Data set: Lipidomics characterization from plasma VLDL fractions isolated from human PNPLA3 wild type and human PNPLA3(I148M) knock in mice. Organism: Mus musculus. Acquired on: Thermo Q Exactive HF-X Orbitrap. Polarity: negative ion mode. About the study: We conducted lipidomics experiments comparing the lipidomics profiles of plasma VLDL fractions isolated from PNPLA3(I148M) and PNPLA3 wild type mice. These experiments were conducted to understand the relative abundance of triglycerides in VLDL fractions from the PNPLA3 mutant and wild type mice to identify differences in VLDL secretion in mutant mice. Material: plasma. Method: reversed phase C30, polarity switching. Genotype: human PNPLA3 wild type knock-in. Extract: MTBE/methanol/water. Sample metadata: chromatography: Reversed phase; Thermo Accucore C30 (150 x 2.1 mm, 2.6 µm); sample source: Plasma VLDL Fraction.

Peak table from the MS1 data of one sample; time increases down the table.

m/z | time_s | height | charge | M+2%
224.9853 | 6 | 8.2e4 | - | -
236.9298 | 9 | 2.0e5 | - | -
303.9140 | 9 | 1.9e5 | - | -
209.9265 | 9 | 7.5e4 | - | -
618.8684 | 10 | 5.7e4 | - | -
229.0376 | 10 | 6.2e4 | - | -
224.9815 | 14 | 9.2e4 | - | -
262.9896 | 14 | 5.6e4 | - | -
456.8981 | 18 | 5.5e4 | - | -
239.0673 | 18 | 5.0e4 | - | -
225.9085 | 19 | 1.1e5 | - | -
226.9656 | 19 | 7.2e4 | - | -
552.8770 | 19 | 6.4e4 | - | -
343.9954 | 21 | 5.1e4 | - | -
329.1085 | 22 | 1.0e5 | - | -
265.0718 | 23 | 5.9e4 | - | -
262.9896 | 24 | 5.2e4 | - | -
446.9065 | 28 | 5.4e4 | - | -
235.9192 | 31 | 6.2e4 | - | -
249.1173 | 31 | 5.4e4 | - | -
574.8850 | 32 | 8.0e4 | - | -
250.1602 | 32 | 5.8e4 | - | -
297.9854 | 33 | 6.0e4 | - | -
200.9191 | 34 | 5.2e4 | - | -
346.8847 | 34 | 5.2e4 | - | -
281.0835 | 35 | 6.6e4 | - | -
224.9750 | 36 | 8.1e4 | - | -
248.9495 | 36 | 1.5e5 | - | -
608.8462 | 36 | 7.1e4 | - | -
229.9977 | 36 | 5.4e4 | - | -
346.8599 | 38 | 5.6e4 | - | -
221.9995 | 38 | 5.3e4 | - | -
236.9298 | 39 | 1.7e5 | - | -
202.9180 | 39 | 5.9e4 | - | -
224.9776 | 40 | 8.0e4 | - | -
227.9064 | 40 | 7.3e4 | - | -
456.8982 | 40 | 5.8e4 | - | -
239.9030 | 40 | 5.5e4 | - | -
550.9453 | 41 | 5.1e4 | - | -
343.9953 | 41 | 4.8e4 | - | -
